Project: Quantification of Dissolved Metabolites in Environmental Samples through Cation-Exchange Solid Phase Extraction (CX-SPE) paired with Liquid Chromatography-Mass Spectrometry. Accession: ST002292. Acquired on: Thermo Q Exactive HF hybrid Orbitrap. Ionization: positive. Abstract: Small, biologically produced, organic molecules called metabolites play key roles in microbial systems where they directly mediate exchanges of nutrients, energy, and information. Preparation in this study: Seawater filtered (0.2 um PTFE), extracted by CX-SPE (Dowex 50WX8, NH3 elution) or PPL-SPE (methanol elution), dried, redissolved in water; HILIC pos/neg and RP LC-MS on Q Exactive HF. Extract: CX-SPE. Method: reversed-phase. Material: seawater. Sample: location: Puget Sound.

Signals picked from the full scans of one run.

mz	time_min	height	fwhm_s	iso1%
97.029	0.93	1.6e5	2	-
133.086	0.93	1.4e5	1	-
207.012	0.93	1.4e5	3	-
256.118	0.93	1.4e5	4	-
248.038	0.93	1.3e5	3	-
156.041	0.93	1.0e5	4	-
175.108	0.93	8.6e4	4	-
295.129	0.93	7.7e4	6	-
235.049	0.94	3.2e5	1	-
118.123	0.94	2.4e5	2	-
177.036	0.94	2.3e5	2	-
115.051	0.94	1.9e5	3	-
172.058	0.94	1.9e5	2	-
115.539	0.94	1.1e5	2	-
109.085	0.94	7.7e4	4	-
128.071	0.94	4.2e5	4	-
145.097	0.94	3.1e5	2	-
111.045	0.94	2.3e5	3	-
150.092	0.94	1.3e5	5	-
270.145	0.94	8.4e4	2	-
226.144	0.94	8.1e4	9	-
162.092	0.94	7.2e4	3	-
122.020	0.95	3.3e5	158	-
184.097	0.95	1.6e5	6	-
150.078	0.95	1.2e5	1	-
99.014	0.95	9.0e4	11	-
193.097	0.95	8.8e4	2	-
147.990	0.95	8.2e4	25	-
180.990	0.95	7.9e4	27	-
153.077	0.95	1.7e5	2	-
141.091	0.95	1.5e5	5	-
237.087	0.95	1.0e5	8	-
199.094	0.95	1.0e5	2	-
145.000	0.95	1.0e5	5	-
216.518	0.95	7.5e4	4	-
279.138	0.95	7.5e4	2	-
218.985	0.95	6.7e4	4	-
111.985	0.95	6.5e4	7	-
330.060	0.96	1.4e5	2	-
120.081	0.96	1.4e5	2	-
